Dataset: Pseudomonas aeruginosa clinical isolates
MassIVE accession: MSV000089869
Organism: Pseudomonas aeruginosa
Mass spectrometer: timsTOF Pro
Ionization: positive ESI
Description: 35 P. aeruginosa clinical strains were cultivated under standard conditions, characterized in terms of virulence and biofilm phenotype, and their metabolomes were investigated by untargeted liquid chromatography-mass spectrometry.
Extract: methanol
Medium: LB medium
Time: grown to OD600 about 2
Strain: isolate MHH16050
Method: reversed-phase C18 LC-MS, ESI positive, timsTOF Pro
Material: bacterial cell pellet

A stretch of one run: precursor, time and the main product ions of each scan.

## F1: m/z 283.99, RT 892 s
ABUNDANT (>30%): 283.99. LESS ABUNDANT (5-30%): 159.05,172.00,130.23,182.94,158.05,160.05. LOW ABUNDANCE (<5%): 197.91,144.12,183.94.

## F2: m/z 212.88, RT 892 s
ABUNDANT (>30%): 212.88,169.01. LESS ABUNDANT (5-30%): 170.01,197.90,155.07,153.18,129.24,116.34,172.82,171.01.

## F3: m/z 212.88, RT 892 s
ABUNDANT (>30%): 212.88,197.90. LESS ABUNDANT (5-30%): 169.01,170.01,140.15,155.07,113.36,160.93,142.15,55.85.

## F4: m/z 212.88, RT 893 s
ABUNDANT (>30%): 212.88,169.01. LESS ABUNDANT (5-30%): 170.01,197.90,77.64,61.75,144.16,144.14,184.94,155.07.

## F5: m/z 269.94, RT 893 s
ABUNDANT (>30%): 154.08,171.99,183.94,184.95,167.02,159.05,182.94,185.95,269.94,160.05.

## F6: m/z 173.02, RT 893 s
ABUNDANT (>30%): 173.02. LESS ABUNDANT (5-30%): 106.40,77.64,81.64,73.70,91.47,69.72,69.74,126.32,131.23.

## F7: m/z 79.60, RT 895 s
ABUNDANT (>30%): 64.71. LESS ABUNDANT (5-30%): 61.75,55.29,47.85,63.71,63.72. LOW ABUNDANCE (<5%): 65.11.

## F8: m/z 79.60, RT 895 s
ABUNDANT (>30%): 64.71. LESS ABUNDANT (5-30%): 79.60,65.68,79.57,52.29,63.71. LOW ABUNDANCE (<5%): 49.81.

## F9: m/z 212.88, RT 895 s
ABUNDANT (>30%): 212.88,169.01. LESS ABUNDANT (5-30%): 155.07,197.90,115.33,170.01,93.52,145.14,138.03,171.01.

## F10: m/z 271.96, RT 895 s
ABUNDANT (>30%): 271.96. LESS ABUNDANT (5-30%): 159.05,171.99,130.23. LOW ABUNDANCE (<5%): 184.94,160.05,158.05,120.29,172.99,183.94.

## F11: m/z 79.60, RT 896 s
ABUNDANT (>30%): 64.71,79.60. LESS ABUNDANT (5-30%): 61.75,47.85,63.71,49.81,48.81,62.75. LOW ABUNDANCE (<5%): 62.60.

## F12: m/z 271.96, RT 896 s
ABUNDANT (>30%): 271.96. LESS ABUNDANT (5-30%): 159.05,171.99,130.23. LOW ABUNDANCE (<5%): 158.05,160.05,172.99,184.94,120.29,183.94.

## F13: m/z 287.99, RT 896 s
ABUNDANT (>30%): 287.99. LESS ABUNDANT (5-30%): 159.05,172.00,130.23,185.95,158.05,144.12,162.02,160.05,145.12.

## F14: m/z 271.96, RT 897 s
ABUNDANT (>30%): 271.96,159.05. LESS ABUNDANT (5-30%): 171.99,130.23. LOW ABUNDANCE (<5%): 158.05,160.05,172.99,120.29,144.12,184.94.

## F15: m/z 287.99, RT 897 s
ABUNDANT (>30%): 287.99,159.05. LESS ABUNDANT (5-30%): 158.05,130.23,185.95,172.00,144.12. LOW ABUNDANCE (<5%): 116.32,174.97,160.05.

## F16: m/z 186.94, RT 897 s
ABUNDANT (>30%): 186.94. LESS ABUNDANT (5-30%): 77.64,116.32,105.41,92.52,131.22,146.12,61.75,130.21,144.16.

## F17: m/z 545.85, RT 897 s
ABUNDANT (>30%): 271.96. LESS ABUNDANT (5-30%): 159.05,272.97,171.99,183.94,269.94. LOW ABUNDANCE (<5%): 173.00,270.95.

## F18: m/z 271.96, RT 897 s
ABUNDANT (>30%): 271.96,159.05,171.99. LESS ABUNDANT (5-30%): 130.23,158.05. LOW ABUNDANCE (<5%): 160.05,172.99,120.29,185.95,144.12.

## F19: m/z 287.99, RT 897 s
ABUNDANT (>30%): 287.99,159.05. LESS ABUNDANT (5-30%): 130.23,185.95,158.05,171.99,162.02,144.12,160.05. LOW ABUNDANCE (<5%): 186.95.

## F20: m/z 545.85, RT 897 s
ABUNDANT (>30%): 271.96. LESS ABUNDANT (5-30%): 159.05,272.97,171.99,269.94. LOW ABUNDANCE (<5%): 160.05.

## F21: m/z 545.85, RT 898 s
ABUNDANT (>30%): 271.96. LESS ABUNDANT (5-30%): 159.05,272.97,172.00. LOW ABUNDANCE (<5%): 269.94,160.05.

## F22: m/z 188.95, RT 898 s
ABUNDANT (>30%): 188.95,171.02. LESS ABUNDANT (5-30%): 118.32,91.53,172.01,169.01,117.32,144.15,168.01,128.25.

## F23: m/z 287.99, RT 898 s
ABUNDANT (>30%): 287.99. LESS ABUNDANT (5-30%): 159.05,185.95,130.23,158.05,171.99. LOW ABUNDANCE (<5%): 144.12,162.02,160.05,120.29.

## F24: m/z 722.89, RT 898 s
ABUNDANT (>30%): 578.56,579.58,109.43. LESS ABUNDANT (5-30%): 83.63,280.04,69.74,482.22,129.13,469.28,81.64.

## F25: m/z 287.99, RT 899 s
ABUNDANT (>30%): 287.99. LESS ABUNDANT (5-30%): 159.05,171.99,185.95,158.05,130.23,144.12,162.02. LOW ABUNDANCE (<5%): 160.05,120.29.

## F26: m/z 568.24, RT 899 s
ABUNDANT (>30%): 294.00. LESS ABUNDANT (5-30%): 295.00,272.97,292.98,291.97,292.00,365.44,379.92,388.49,197.94.

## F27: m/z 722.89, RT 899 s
ABUNDANT (>30%): 578.56. LESS ABUNDANT (5-30%): 69.74,579.58,580.60,55.84,95.53,67.74,84.62,109.43,268.89.

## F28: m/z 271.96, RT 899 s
ABUNDANT (>30%): 271.96,159.05,171.99. LESS ABUNDANT (5-30%): 130.23,158.05. LOW ABUNDANCE (<5%): 120.29,172.99,160.05,185.95,145.12.

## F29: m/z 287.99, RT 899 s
ABUNDANT (>30%): 287.99,159.05. LESS ABUNDANT (5-30%): 158.05,130.23,185.95,171.99,144.12,162.02. LOW ABUNDANCE (<5%): 116.32,120.29.

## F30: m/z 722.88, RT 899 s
ABUNDANT (>30%): 578.56,579.58. LESS ABUNDANT (5-30%): 95.53,580.60,67.74,81.64,57.84,236.97,280.04,93.53.

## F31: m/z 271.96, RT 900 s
ABUNDANT (>30%): 271.96,159.05. LESS ABUNDANT (5-30%): 171.99,130.23. LOW ABUNDANCE (<5%): 158.05,160.05,120.29,172.99,144.12,185.95.

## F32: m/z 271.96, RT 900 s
ABUNDANT (>30%): 271.96,159.05. LESS ABUNDANT (5-30%): 171.99,130.23. LOW ABUNDANCE (<5%): 158.05,160.05,120.29,172.99,185.95,145.12.

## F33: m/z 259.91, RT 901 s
ABUNDANT (>30%): 259.91,146.12. LESS ABUNDANT (5-30%): 147.12,115.33,134.19,171.45,132.23,176.97,163.11,144.07.

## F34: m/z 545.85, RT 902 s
ABUNDANT (>30%): 271.96,159.05. LESS ABUNDANT (5-30%): 272.97,171.99. LOW ABUNDANCE (<5%): 270.95,173.00,107.39,160.07.

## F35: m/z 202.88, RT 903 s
ABUNDANT (>30%): 184.93. LESS ABUNDANT (5-30%): 202.89,130.23,77.64,185.93,51.85,105.41,117.32,202.92,117.33.

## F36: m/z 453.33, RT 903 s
ABUNDANT (>30%): 311.13,55.84,312.14,69.74. LESS ABUNDANT (5-30%): 83.63,93.53,97.53,57.84,111.43,57.81.

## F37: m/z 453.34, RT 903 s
ABUNDANT (>30%): 311.13. LESS ABUNDANT (5-30%): 312.14,83.63,55.84,215.84,95.53,69.74,111.43,123.33,57.81.

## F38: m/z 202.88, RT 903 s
ABUNDANT (>30%): 184.93. LESS ABUNDANT (5-30%): 77.64,202.88,54.83,185.93,103.43,130.23,65.75,71.74,52.84.

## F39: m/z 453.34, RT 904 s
ABUNDANT (>30%): 311.13. LESS ABUNDANT (5-30%): 312.14,69.74,55.85,83.63,57.81,95.53,218.98,135.25. LOW ABUNDANCE (<5%): 81.63.

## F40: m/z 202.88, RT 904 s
ABUNDANT (>30%): 184.93. LESS ABUNDANT (5-30%): 202.88,51.85,130.20,130.23,102.42,185.93,58.83,103.43,129.24.

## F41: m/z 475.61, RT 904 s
ABUNDANT (>30%): 163.97,121.20,311.13,432.02. LESS ABUNDANT (5-30%): 69.74,55.84,83.63,146.06,194.83,312.14.

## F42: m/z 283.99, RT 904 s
ABUNDANT (>30%): 283.99. LESS ABUNDANT (5-30%): 130.23,197.91,159.05,107.39,171.99,183.94,55.81,196.90,185.95.

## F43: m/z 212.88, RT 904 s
ABUNDANT (>30%): 212.88,169.01. LESS ABUNDANT (5-30%): 170.01,197.89,115.33,128.23,70.73,173.07,155.03,61.75.

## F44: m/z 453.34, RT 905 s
ABUNDANT (>30%): 311.13. LESS ABUNDANT (5-30%): 312.14,55.84,69.74,83.63,57.81,95.53,81.64,57.84. LOW ABUNDANCE (<5%): 97.53.

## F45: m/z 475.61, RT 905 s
ABUNDANT (>30%): 121.20,163.97,311.13,432.03,69.74. LESS ABUNDANT (5-30%): 433.04,165.96,83.63,67.74,146.06.

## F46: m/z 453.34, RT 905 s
ABUNDANT (>30%): 311.13. LESS ABUNDANT (5-30%): 312.14,69.74,55.84,83.63,81.64,135.25,57.81,95.53. LOW ABUNDANCE (<5%): 236.97.

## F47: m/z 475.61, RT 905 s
ABUNDANT (>30%): 163.97,311.13,121.20,432.02,69.74. LESS ABUNDANT (5-30%): 475.61,433.03,83.63,55.85,194.83.

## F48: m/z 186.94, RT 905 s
ABUNDANT (>30%): 186.94. LESS ABUNDANT (5-30%): 116.32,65.75,68.73,105.41,89.53. LOW ABUNDANCE (<5%): 125.30,125.76,129.12,92.52.

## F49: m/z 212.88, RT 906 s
ABUNDANT (>30%): 212.88,169.01,170.01,197.90,115.34. LESS ABUNDANT (5-30%): 156.07,75.55,93.53,144.15,72.73.

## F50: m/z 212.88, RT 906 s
ABUNDANT (>30%): 212.88,169.01,170.01,197.90. LESS ABUNDANT (5-30%): 86.62,92.53,61.75,103.42,197.91,144.16.

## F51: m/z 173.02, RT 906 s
ABUNDANT (>30%): 173.02,144.14. LESS ABUNDANT (5-30%): 91.53,117.32,106.42,103.43,118.32,93.52,128.23,105.41.

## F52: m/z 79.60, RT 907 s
ABUNDANT (>30%): 64.71,79.60. LESS ABUNDANT (5-30%): 62.76.

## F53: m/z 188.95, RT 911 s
ABUNDANT (>30%): 188.95. LESS ABUNDANT (5-30%): 171.01,91.53,118.32,116.32,170.01,65.74. LOW ABUNDANCE (<5%): 169.01,143.15,118.34.

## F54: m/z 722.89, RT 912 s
ABUNDANT (>30%): 578.56,579.58,55.84,83.63,135.25. LESS ABUNDANT (5-30%): 69.74,91.45,580.61,57.84,67.74.

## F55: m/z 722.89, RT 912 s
ABUNDANT (>30%): 578.56,579.59. LESS ABUNDANT (5-30%): 69.74,81.64,83.63,107.43,67.74,109.43,222.67,55.85.

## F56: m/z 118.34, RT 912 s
ABUNDANT (>30%): 72.73,55.85. LESS ABUNDANT (5-30%): 57.83,74.64,56.83,63.65.

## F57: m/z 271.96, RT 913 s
ABUNDANT (>30%): 271.96. LESS ABUNDANT (5-30%): 159.05,172.00,130.23. LOW ABUNDANCE (<5%): 145.12,185.95,120.29,158.05,140.15,160.05.

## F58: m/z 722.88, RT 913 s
ABUNDANT (>30%): 578.56. LESS ABUNDANT (5-30%): 579.58,69.74,109.43,55.84,580.61,81.64,95.53,97.53,292.70.

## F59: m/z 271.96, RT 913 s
ABUNDANT (>30%): 271.96. LESS ABUNDANT (5-30%): 159.05,171.99,130.23. LOW ABUNDANCE (<5%): 172.99,120.29,160.05,184.94,92.53,158.05.

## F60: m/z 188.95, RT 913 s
ABUNDANT (>30%): 188.95,171.02,91.53. LESS ABUNDANT (5-30%): 117.32,118.32,143.15,169.01,129.22,131.22,136.21.

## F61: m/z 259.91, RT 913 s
ABUNDANT (>30%): 259.91. LESS ABUNDANT (5-30%): 146.12,111.36,136.21,174.97,68.73,104.42,135.18,137.05,58.83.

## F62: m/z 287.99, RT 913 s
ABUNDANT (>30%): 287.99,146.12. LESS ABUNDANT (5-30%): 159.05,174.97,147.12,75.62,130.23,94.51,169.02,119.31.

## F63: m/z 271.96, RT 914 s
ABUNDANT (>30%): 271.96,159.05. LESS ABUNDANT (5-30%): 172.00,130.23. LOW ABUNDANCE (<5%): 158.05,120.29,146.12,160.05,173.00,154.08.

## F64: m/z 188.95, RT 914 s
ABUNDANT (>30%): 188.95,171.02. LESS ABUNDANT (5-30%): 118.32,117.32,172.02,142.15,144.15,154.08,106.42,105.39.

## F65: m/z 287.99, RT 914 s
ABUNDANT (>30%): 287.99,159.05,174.97. LESS ABUNDANT (5-30%): 158.05,130.23,129.24,171.99,117.23,169.99,187.92.

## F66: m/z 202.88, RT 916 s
ABUNDANT (>30%): 184.93,202.88. LESS ABUNDANT (5-30%): 155.07,82.59,183.94,167.01,54.83,67.73,130.23,85.49.

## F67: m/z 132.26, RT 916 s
ABUNDANT (>30%): 86.62. LESS ABUNDANT (5-30%): 69.74,58.83,57.83,88.52,86.64,109.32,86.72,86.78,87.62.

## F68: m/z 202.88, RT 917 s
ABUNDANT (>30%): 184.93,202.88. LESS ABUNDANT (5-30%): 185.93,105.40,130.20,158.05,89.54,54.83. LOW ABUNDANCE (<5%): 156.07,167.00.

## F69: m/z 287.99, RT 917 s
ABUNDANT (>30%): 287.99,159.05,174.97. LESS ABUNDANT (5-30%): 146.12,91.46,86.62,92.53,57.74,162.02,184.94.

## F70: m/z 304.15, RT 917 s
ABUNDANT (>30%): 91.53,304.15,58.83. LESS ABUNDANT (5-30%): 212.02,92.53,63.71,193.94,225.88,304.06. LOW ABUNDANCE (<5%): 115.35.

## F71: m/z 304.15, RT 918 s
ABUNDANT (>30%): 91.53,304.15,58.83. LESS ABUNDANT (5-30%): 212.02,65.74,92.53. LOW ABUNDANCE (<5%): 57.84,213.02,186.96,115.31.

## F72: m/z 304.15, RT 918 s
ABUNDANT (>30%): 91.53,304.15. LESS ABUNDANT (5-30%): 212.02,58.83,92.53.

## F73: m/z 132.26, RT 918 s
ABUNDANT (>30%): 86.62. LESS ABUNDANT (5-30%): 69.74,110.28,63.71,78.64,45.90,57.74,63.65. LOW ABUNDANCE (<5%): 46.77.

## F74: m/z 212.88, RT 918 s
ABUNDANT (>30%): 212.88,170.01,197.90. LESS ABUNDANT (5-30%): 93.52,169.01,89.55,155.06,115.36,115.37,81.63.

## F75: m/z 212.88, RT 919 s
ABUNDANT (>30%): 212.88,169.01,170.01. LESS ABUNDANT (5-30%): 155.07,197.89,77.64,193.74,142.15,131.23,93.52.

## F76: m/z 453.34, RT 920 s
ABUNDANT (>30%): 311.13,55.84. LESS ABUNDANT (5-30%): 312.14,153.15,218.98,55.81,69.74,179.00,98.48,68.74.

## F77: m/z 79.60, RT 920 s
ABUNDANT (>30%): 64.71,79.60. LESS ABUNDANT (5-30%): 61.75,66.18. LOW ABUNDANCE (<5%): 71.64,63.71,47.85,79.56.

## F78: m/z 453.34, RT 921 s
ABUNDANT (>30%): 311.13. LESS ABUNDANT (5-30%): 312.14,55.84,62.79,83.63,81.63,97.53,142.11,236.97,137.26.

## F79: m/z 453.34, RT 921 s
ABUNDANT (>30%): 311.13. LESS ABUNDANT (5-30%): 312.14,69.74,83.63,57.84,280.04,62.79,218.98,215.84,155.02.

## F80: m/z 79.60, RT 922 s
ABUNDANT (>30%): 64.71,79.60. LESS ABUNDANT (5-30%): 61.75,62.75. LOW ABUNDANCE (<5%): 47.85,70.15,61.23,59.27.

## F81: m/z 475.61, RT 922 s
ABUNDANT (>30%): 432.02. LESS ABUNDANT (5-30%): 475.61,121.20,146.06,194.83,433.04,69.74,311.13,137.25,475.54.

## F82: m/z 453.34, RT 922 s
ABUNDANT (>30%): 311.13,62.79. LESS ABUNDANT (5-30%): 69.74,280.04,312.14,155.02,57.81,99.39,236.97,215.84.

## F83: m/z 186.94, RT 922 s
ABUNDANT (>30%): 186.94. LESS ABUNDANT (5-30%): 116.32,105.40,92.52,77.64,144.12,145.11. LOW ABUNDANCE (<5%): 169.01,170.01,142.15.

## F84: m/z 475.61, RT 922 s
ABUNDANT (>30%): 432.02,433.04. LESS ABUNDANT (5-30%): 475.61,311.13,194.83,57.84,109.43,188.95,413.81,81.60.

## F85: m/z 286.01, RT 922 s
ABUNDANT (>30%): 171.99,286.01,86.62,132.26. LESS ABUNDANT (5-30%): 173.00,185.91,85.63,285.97,147.12,172.99.

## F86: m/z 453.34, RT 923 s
ABUNDANT (>30%): 311.13. LESS ABUNDANT (5-30%): 312.14,62.79,55.84,280.04,215.84,69.74,155.02,81.64,197.87.

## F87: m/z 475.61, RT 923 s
ABUNDANT (>30%): 432.02,433.04. LESS ABUNDANT (5-30%): 475.61,311.13,55.84,146.06,97.53,121.20,163.97,83.63.

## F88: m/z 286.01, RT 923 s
ABUNDANT (>30%): 171.99,286.01,86.62. LESS ABUNDANT (5-30%): 132.26,185.91,130.23,159.05,285.97,133.25,87.61.

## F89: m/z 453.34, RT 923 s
ABUNDANT (>30%): 311.13. LESS ABUNDANT (5-30%): 62.79,312.14,55.84,69.74,99.39,280.04,155.02,215.84,236.97.

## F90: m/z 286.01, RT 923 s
ABUNDANT (>30%): 171.99,286.01,86.62. LESS ABUNDANT (5-30%): 132.26,185.91,159.05,172.99,71.74,285.97,185.95.

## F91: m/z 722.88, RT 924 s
ABUNDANT (>30%): 578.56,579.58. LESS ABUNDANT (5-30%): 69.74,55.84,121.33,83.63,81.64,57.85,70.73,97.53.

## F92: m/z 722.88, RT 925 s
ABUNDANT (>30%): 578.56,579.58. LESS ABUNDANT (5-30%): 83.63,55.84,107.43,135.25,265.00,69.74,121.34,71.74.

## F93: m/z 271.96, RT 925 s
ABUNDANT (>30%): 271.96,159.05. LESS ABUNDANT (5-30%): 171.99,120.29,160.05,130.23. LOW ABUNDANCE (<5%): 158.05,57.84,145.12,55.85.

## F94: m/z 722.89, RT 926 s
ABUNDANT (>30%): 578.56. LESS ABUNDANT (5-30%): 579.58,83.63,55.84,71.74,67.74,580.61,95.53,57.81,69.74.

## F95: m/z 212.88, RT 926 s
ABUNDANT (>30%): 212.88,170.01,169.01,197.90. LESS ABUNDANT (5-30%): 114.38,124.21,115.33,128.23,171.01,111.43.

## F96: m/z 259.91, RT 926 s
ABUNDANT (>30%): 259.91. LESS ABUNDANT (5-30%): 147.12,146.12,174.97,187.92,97.49,118.32,133.20,114.35,57.84.

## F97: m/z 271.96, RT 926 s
ABUNDANT (>30%): 271.96,159.05,172.00. LESS ABUNDANT (5-30%): 130.23. LOW ABUNDANCE (<5%): 158.05,144.12,83.63,119.32,131.24,117.32.

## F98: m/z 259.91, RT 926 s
ABUNDANT (>30%): 259.91,146.12. LESS ABUNDANT (5-30%): 187.92,174.97,137.07,118.32,142.15,104.42,118.33,130.23.

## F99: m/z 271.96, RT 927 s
ABUNDANT (>30%): 271.96,159.05. LESS ABUNDANT (5-30%): 171.99,130.23,145.12,158.05. LOW ABUNDANCE (<5%): 120.28,162.93,81.51,102.48.

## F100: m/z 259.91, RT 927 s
ABUNDANT (>30%): 259.91,146.12. LESS ABUNDANT (5-30%): 67.74,94.51,209.71,93.53,120.32,147.12,70.73,141.05.
